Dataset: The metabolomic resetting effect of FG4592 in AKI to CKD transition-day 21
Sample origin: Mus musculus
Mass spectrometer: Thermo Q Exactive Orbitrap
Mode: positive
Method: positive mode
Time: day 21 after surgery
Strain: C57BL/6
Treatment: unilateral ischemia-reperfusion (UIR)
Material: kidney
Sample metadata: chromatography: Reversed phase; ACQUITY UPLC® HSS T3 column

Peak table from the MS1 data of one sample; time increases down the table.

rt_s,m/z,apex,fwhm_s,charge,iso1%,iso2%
547,120.1,9.5e5,150,1,13,-
547,151.1,4.5e5,8,-,-,-
547,237.2,2.5e5,17,-,-,-
547,155.1,2.1e5,31,-,-,-
547,156.1,1.9e5,38,-,-,-
549,123.1,1.3e6,35,-,-,-
549,146.1,4.3e5,26,-,-,-
549,112.0,3.4e5,24,-,-,-
549,830.4,2.7e5,15,-,-,-
550,132.1,2.5e6,6,-,-,-
550,194.1,8.8e5,15,1,15,-
550,151.1,5.6e5,24,-,-,-
552,205.1,2.0e6,29,1,12,-
552,144.1,9.5e5,6,-,-,-
552,140.0,2.7e5,6,-,-,-
552,830.2,2.4e5,17,-,-,-
552,140.1,2.4e5,6,-,-,-
552,222.1,1.8e5,8,-,-,-
553,200.1,3.4e6,6,1,3,-
553,111.0,1.3e6,275,-,-,-
553,128.1,9.3e5,11,-,-,-
553,222.1,2.8e5,8,-,-,-
553,219.2,2.7e5,8,-,-,-
553,755.2,2.5e5,14,-,-,-
553,268.1,1.9e5,122,-,-,-
555,171.1,1.9e6,6,-,-,-
555,224.1,7.0e5,21,1,12,-
555,107.1,5.2e5,25,-,-,-
555,110.5,3.3e5,30,-,-,-
555,141.1,3.1e5,18,-,-,-
555,692.2,2.1e5,15,-,-,-
556,171.1,2.0e6,6,-,-,-
556,116.1,1.5e6,151,1,14,-
556,200.0,1.1e6,6,-,-,-
556,127.0,1.0e6,26,-,-,-
556,194.1,8.7e5,6,-,-,-
556,200.1,6.6e5,6,-,-,-
556,88.1,4.8e5,23,-,-,-
556,174.1,3.1e5,44,-,-,-
556,191.1,2.5e5,24,-,-,-
556,120.1,2.1e5,9,-,-,-
556,137.1,2.0e5,14,-,-,-
558,128.1,3.6e5,32,-,-,-
558,138.1,3.5e5,9,-,-,-
558,139.1,2.3e5,41,-,-,-
558,133.1,2.1e5,8,-,-,-
559,205.1,2.0e6,8,-,-,-
559,167.0,6.8e5,227,-,-,-
559,111.1,4.1e5,21,-,-,-
559,600.3,4.1e5,5,-,-,-
559,193.1,3.8e5,11,-,-,-
559,157.0,3.3e5,8,-,-,-
559,422.2,3.0e5,9,-,-,-
559,125.1,2.3e5,27,-,-,-
559,122.1,1.8e5,73,-,-,-
561,194.1,7.6e5,11,1,14,-
561,136.1,2.2e5,9,-,-,-
563,113.0,1.3e6,11,-,-,-
563,146.1,4.2e5,50,-,-,-
563,140.0,3.3e5,8,-,-,-
563,110.5,3.2e5,11,-,-,-
564,109.1,9.2e5,6,-,-,-
564,199.2,5.4e5,20,-,-,-
564,151.1,5.1e5,8,-,-,-
564,127.1,3.9e5,5,-,-,-
564,219.2,2.9e5,8,-,-,-
564,100.1,2.7e5,47,-,-,-
564,321.2,2.3e5,6,-,-,-
564,208.1,1.9e5,8,-,-,-
566,171.1,2.1e6,12,-,-,-
566,205.1,2.0e6,9,-,-,-
566,107.1,5.0e5,11,-,-,-
566,132.1,4.6e5,11,-,-,-
566,218.1,3.1e5,5,-,-,-
566,187.1,3.1e5,6,-,-,-
566,140.1,2.9e5,18,-,-,-
566,141.1,2.9e5,9,-,-,-
566,199.1,2.1e5,255,-,-,-
566,137.1,1.8e5,8,-,-,-
567,165.1,3.4e6,6,1,16,-
567,132.1,2.9e6,9,1,6,5
567,90.5,4.2e5,110,-,-,-
567,129.1,3.0e5,8,-,-,-
567,99.5,2.9e5,11,-,-,-
567,226.1,2.3e5,5,-,-,-
567,149.1,1.9e5,27,-,-,-
569,127.1,7.6e5,9,-,-,-
569,140.0,3.7e5,8,-,-,-
570,217.1,1.2e6,6,-,-,-
570,239.1,1.2e6,6,-,-,-
570,223.1,5.6e5,82,-,-,-
570,141.1,3.4e5,12,-,-,-
570,173.1,2.6e5,6,-,-,-
570,237.2,2.5e5,15,-,-,-
570,112.1,2.2e5,23,-,-,-
572,155.0,3.0e6,6,-,-,-
572,123.1,1.2e6,6,-,-,-
572,128.1,9.7e5,23,-,-,-
572,102.1,9.5e5,6,1,12,-
572,238.1,2.8e5,6,-,-,-
572,474.3,2.4e5,6,-,-,-
572,168.1,2.1e5,18,-,-,-
572,99.1,2.0e5,29,-,-,-
573,113.0,1.3e6,15,-,-,-
573,144.1,9.5e5,6,-,-,-
573,193.1,4.6e5,11,-,-,-
573,172.1,2.2e5,24,-,-,-
575,114.1,1.4e6,63,-,-,-
575,200.0,1.1e6,9,-,-,-
575,132.1,4.6e5,14,-,-,-
575,111.1,4.4e5,20,-,-,-
575,130.1,4.4e5,6,-,-,-
575,197.1,3.2e5,17,-,-,-
575,169.1,2.5e5,24,-,-,-
575,186.1,2.4e5,9,-,-,-
576,132.1,2.8e6,6,1,9,-
576,600.3,6.5e5,6,-,-,-
576,754.9,2.1e5,17,-,-,-
578,123.1,1.2e6,14,-,-,-
578,136.1,9.9e5,41,-,-,-
578,130.1,6.2e5,35,-,-,-
578,137.1,2.4e5,14,-,-,-
578,230.1,2.4e5,6,-,-,-
578,135.0,2.1e5,9,-,-,-
578,200.2,2.0e5,9,-,-,-
579,155.0,3.7e6,9,-,-,-
579,171.1,2.2e6,12,1,10,-
579,190.1,2.2e6,7,1,9,-
579,243.1,2.1e6,6,-,-,-
579,150.0,1.7e6,396,-,-,-
579,102.0,1.3e6,141,-,-,-
579,124.0,6.3e5,6,-,-,-
579,127.1,6.2e5,9,-,-,-
579,107.1,5.4e5,17,-,-,-
579,199.2,4.9e5,21,-,-,-
579,129.1,4.0e5,29,-,-,-
579,138.1,3.4e5,9,-,-,-
579,262.2,3.1e5,12,-,-,-
579,163.0,2.1e5,20,-,-,-
581,132.1,2.9e6,9,1,9,-
581,131.0,2.4e6,6,-,-,-
581,205.1,2.1e6,38,-,-,-
581,174.2,2.1e6,6,-,-,-
581,113.0,1.3e6,9,-,-,-
581,206.1,1.1e6,6,1,13,-
581,144.1,1.1e6,15,-,-,-
581,166.1,9.6e5,52,-,-,-
581,199.2,5.0e5,32,-,-,-
581,110.5,3.9e5,15,-,-,-
581,112.0,3.8e5,6,-,-,-
581,99.1,2.2e5,11,-,-,-
581,100.1,2.0e5,17,-,-,-
581,153.1,1.8e5,117,-,-,-
581,130.5,1.8e5,15,-,-,-
582,187.1,3.1e5,17,-,-,-
582,221.1,2.5e5,6,-,-,-
584,116.1,1.6e6,29,-,-,-
584,194.1,7.7e5,15,-,-,-
584,141.1,3.8e5,12,-,-,-
584,197.1,3.7e5,9,-,-,-
584,193.1,3.5e5,8,-,-,-
584,140.1,2.1e5,11,-,-,-
585,171.1,2.2e6,9,-,-,-
585,200.0,1.1e6,6,-,-,-
585,128.1,1.0e6,18,-,-,-
585,224.1,6.8e5,20,1,16,-
585,144.1,5.7e5,18,-,-,-
585,114.1,5.0e5,172,-,-,-
585,167.1,2.1e5,53,-,-,-
587,130.1,6.1e5,11,-,-,-
587,158.1,5.3e5,95,-,-,-
587,206.1,2.8e5,20,-,-,-
587,211.1,1.8e5,23,-,-,-
588,132.1,3.0e6,14,1,8,-
588,113.0,1.4e6,18,-,-,-
588,232.2,6.0e5,6,-,-,-
588,193.0,5.0e5,52,-,-,-
588,132.1,4.7e5,11,-,-,-
588,88.1,4.7e5,27,-,-,-
588,187.1,3.2e5,6,-,-,-
588,200.2,3.1e5,6,-,-,-
588,163.1,2.6e5,8,-,-,-
588,152.1,2.5e5,125,-,-,-
588,185.1,2.4e5,8,-,-,-
588,117.1,2.4e5,17,-,-,-
590,179.1,1.1e6,5,-,-,-
590,284.2,9.2e5,9,-,-,-
590,111.1,4.4e5,15,-,-,-
590,238.1,4.2e5,9,-,-,-
590,600.3,4.0e5,8,-,-,-
590,200.2,3.3e5,6,-,-,-
590,200.1,2.3e5,6,-,-,-
590,262.2,2.3e5,8,-,-,-
590,122.1,2.0e5,78,-,-,-
591,190.0,2.4e6,38,-,-,-
591,136.1,9.8e5,14,-,-,-
591,101.1,6.5e5,33,-,-,-
591,156.0,4.3e5,18,-,-,-
591,403.2,2.8e5,6,-,-,-
591,162.1,2.0e5,17,-,-,-
591,164.1,2.0e5,18,-,-,-
591,168.1,1.8e5,37,-,-,-
593,236.2,1.9e6,6,-,-,-
593,171.1,5.4e5,6,-,-,-
593,146.1,4.5e5,8,-,-,-
593,154.1,2.2e5,29,-,-,-
593,99.5,2.1e5,34,-,-,-
594,140.1,1.1e6,8,-,-,-
594,371.2,6.0e5,6,-,-,-
594,223.1,3.9e5,9,-,-,-
594,138.1,3.4e5,9,-,-,-
594,181.1,2.9e5,8,-,-,-
596,123.1,1.3e6,38,-,-,-
596,101.1,6.0e5,6,-,-,-
596,107.1,5.9e5,29,-,-,-
596,154.0,5.6e5,6,1,14,-
596,151.1,5.5e5,17,-,-,-
596,125.1,2.5e5,26,-,-,-
596,133.1,2.0e5,15,-,-,-
596,137.1,2.0e5,14,-,-,-
598,101.1,2.0e6,26,-,-,-
598,129.1,3.2e5,6,-,-,-
598,185.1,2.7e5,130,-,-,-
598,237.2,2.6e5,14,-,-,-
598,117.1,2.1e5,12,-,-,-
598,164.1,1.9e5,20,-,-,-
598,99.1,1.9e5,20,-,-,-
599,157.0,4.3e5,11,-,-,-
599,141.1,3.8e5,17,-,-,-
599,187.1,2.7e5,11,-,-,-
599,169.1,2.4e5,38,-,-,-
601,144.1,9.9e5,6,-,-,-
601,136.1,9.0e5,6,-,-,-
601,403.2,6.3e5,11,1,12,-
601,425.2,2.5e5,9,-,-,-
601,113.1,1.9e5,6,-,-,-
602,200.0,1.1e6,8,1,6,-
602,132.1,4.4e5,11,-,-,-
602,199.2,4.3e5,6,-,-,-
602,187.1,3.1e5,15,-,-,-
602,206.1,2.9e5,12,-,-,-
602,374.2,2.7e5,11,-,-,-
604,171.1,2.2e6,26,1,10,13
604,331.2,1.5e6,6,-,-,-
604,350.3,9.4e5,5,-,-,-
604,194.1,7.9e5,14,-,-,-
604,224.1,6.4e5,21,-,-,-
604,199.2,5.4e5,24,-,-,-
604,151.1,4.5e5,6,-,-,-
604,131.1,4.0e5,18,-,-,-
604,110.5,3.8e5,29,-,-,-
604,218.2,2.4e5,23,-,-,-
604,99.5,2.2e5,11,-,-,-
604,208.0,2.0e5,134,-,-,-
605,130.1,5.8e5,14,-,-,-
605,128.1,3.6e5,21,-,-,-
605,304.3,2.3e5,17,-,-,-
607,300.3,2.4e6,11,-,-,-
607,205.1,2.0e6,8,-,-,-
607,300.8,9.2e5,12,-,-,-
607,128.1,9.2e5,25,-,-,-
607,599.5,4.2e5,12,1,37,-
607,100.1,2.8e5,116,-,-,-
607,221.1,2.4e5,8,-,-,-
607,164.1,2.2e5,14,-,-,-
607,188.1,2.0e5,11,-,-,-
607,462.2,1.9e5,8,-,-,-
608,136.1,1.0e6,23,-,-,-
608,200.5,9.8e5,11,-,-,-
608,244.2,5.8e5,11,-,-,-
608,151.1,5.6e5,15,-,-,-
608,132.1,3.9e5,9,-,-,-
608,200.9,3.4e5,12,-,-,-
608,137.0,3.0e5,5,-,-,-
608,214.2,3.0e5,9,-,-,-
608,154.1,2.4e5,21,-,-,-
610,130.1,6.5e5,15,-,-,-
611,439.3,1.9e6,6,-,-,-
611,439.8,1.0e6,6,-,-,-
611,508.3,7.6e5,5,-,-,-
611,129.1,5.5e5,18,-,-,-
611,111.1,5.2e5,18,-,-,-
611,237.2,2.7e5,18,-,-,-
613,132.1,2.8e6,8,1,6,-
613,123.1,1.1e6,9,-,-,-
613,403.2,6.8e5,6,-,-,-
613,403.7,3.8e5,8,-,-,-
613,138.1,3.4e5,6,-,-,-
613,142.1,2.4e5,328,-,-,-
613,168.1,1.8e5,15,-,-,-
614,136.1,8.6e5,6,-,-,-
614,194.1,7.9e5,5,-,-,-
614,206.1,2.8e5,12,-,-,-
614,117.1,2.2e5,23,-,-,-
616,112.0,6.1e5,46,-,-,-
616,151.1,5.2e5,9,-,-,-
616,185.1,2.6e5,15,-,-,-
616,137.1,1.9e5,14,-,-,-
617,417.3,3.6e6,8,1,16,-
617,417.8,1.9e6,8,1,5,-
617,114.1,1.6e6,47,1,8,-
617,141.1,4.0e5,14,-,-,-
617,110.5,4.0e5,9,-,-,-
617,187.1,3.2e5,29,-,-,-
617,100.1,2.8e5,9,-,-,-
619,132.1,2.8e6,6,-,-,-
619,358.2,1.1e6,8,1,20,-
619,123.1,1.0e6,8,1,11,21
619,101.1,7.8e5,12,-,-,-
619,130.1,6.3e5,14,-,-,-
619,199.2,5.2e5,49,1,19,25
619,107.1,5.0e5,23,-,-,-
619,132.1,4.2e5,6,-,-,-
619,120.1,3.6e5,125,-,-,-
621,350.2,3.1e6,4,-,-,-
621,181.1,2.3e6,4,1,9,19
621,177.1,1.9e6,8,-,-,-
621,394.2,1.8e6,4,-,-,-
621,144.1,1.0e6,6,-,-,-
621,163.1,7.9e5,6,-,-,-
621,194.1,7.2e5,6,-,-,-
621,144.1,4.9e5,6,-,-,-
621,202.0,3.1e5,6,-,-,-
621,105.1,2.8e5,6,-,-,-
621,158.1,2.4e5,6,-,-,-
621,488.2,2.3e5,9,-,-,-
621,222.1,2.2e5,52,-,-,-
621,214.6,2.0e5,11,-,-,-
621,99.1,1.9e5,17,-,-,-
622,300.1,3.0e6,6,-,-,-
622,178.1,5.8e5,4,-,-,-
622,504.3,4.5e5,6,-,-,-
622,222.2,2.3e5,9,-,-,-
622,161.1,1.8e5,11,-,-,-
624,190.0,2.3e6,9,-,-,-
624,102.1,2.2e6,61,-,-,-
624,123.1,1.2e6,11,1,10,19
624,111.0,1.0e6,6,-,-,-
624,256.3,3.4e5,31,-,-,-
624,119.1,2.8e5,34,-,-,-
624,551.2,2.6e5,6,-,-,-
624,302.1,1.8e5,104,-,-,-
625,205.1,2.0e6,17,-,-,-
625,101.1,2.0e6,12,-,-,-
625,151.1,5.0e5,12,-,-,-
625,121.0,3.4e5,52,-,-,-
625,128.1,3.1e5,11,-,-,-
627,131.1,4.1e5,23,-,-,-
627,110.5,3.7e5,14,-,-,-
627,139.1,2.5e5,12,-,-,-
627,137.1,2.0e5,11,-,-,-
627,183.1,1.8e5,58,-,-,-
628,132.1,2.8e6,17,-,-,-
628,255.1,1.1e6,9,-,-,-
628,200.0,1.1e6,6,-,-,-
628,136.1,9.2e5,9,-,-,-
628,141.1,3.6e5,11,-,-,-
628,172.2,3.3e5,8,-,-,-
628,243.2,2.3e5,5,-,-,-
630,104.1,1.1e6,8,-,-,-
630,132.1,4.6e5,17,-,-,-
630,168.1,2.0e5,9,-,-,-
631,144.1,9.7e5,6,-,-,-
631,151.1,5.7e5,29,-,-,-
631,153.0,2.1e5,232,-,-,-
633,267.1,1.5e6,6,-,-,-
633,111.0,1.1e6,35,-,-,-
633,183.0,8.8e5,6,-,-,-
633,288.2,2.3e5,11,-,-,-
634,490.3,2.9e6,6,-,-,-
634,592.4,4.7e5,5,-,-,-
634,131.1,4.0e5,17,-,-,-
634,168.1,2.5e5,9,-,-,-
634,164.1,2.3e5,21,-,-,-
634,156.0,1.9e5,189,-,-,-
636,136.1,1.0e6,23,-,-,-
636,101.1,7.6e5,15,-,-,-
636,193.1,3.5e5,6,-,-,-
636,152.0,3.3e5,8,-,-,-
636,174.1,3.1e5,23,-,-,-
636,878.8,2.2e5,17,-,-,-
636,214.0,2.2e5,233,-,-,-
636,133.1,2.1e5,20,-,-,-
636,799.1,2.0e5,37,-,-,-
636,100.1,1.8e5,20,-,-,-
637,205.1,2.2e6,12,-,-,-
637,101.1,2.0e6,17,-,-,-
637,114.1,1.7e6,11,-,-,-
637,176.1,1.2e6,5,1,10,-
637,128.1,9.9e5,34,-,-,-
637,199.2,5.6e5,30,-,-,-
637,324.2,4.2e5,40,-,-,-
637,237.2,3.0e5,23,-,-,-
637,99.1,2.2e5,18,-,-,-
639,137.0,2.4e6,38,1,18,-
639,144.1,1.1e6,12,-,-,-
639,439.3,6.3e5,6,-,-,-
639,200.1,4.7e5,6,1,24,-
639,114.1,4.6e5,82,-,-,-
639,439.8,3.5e5,6,-,-,-
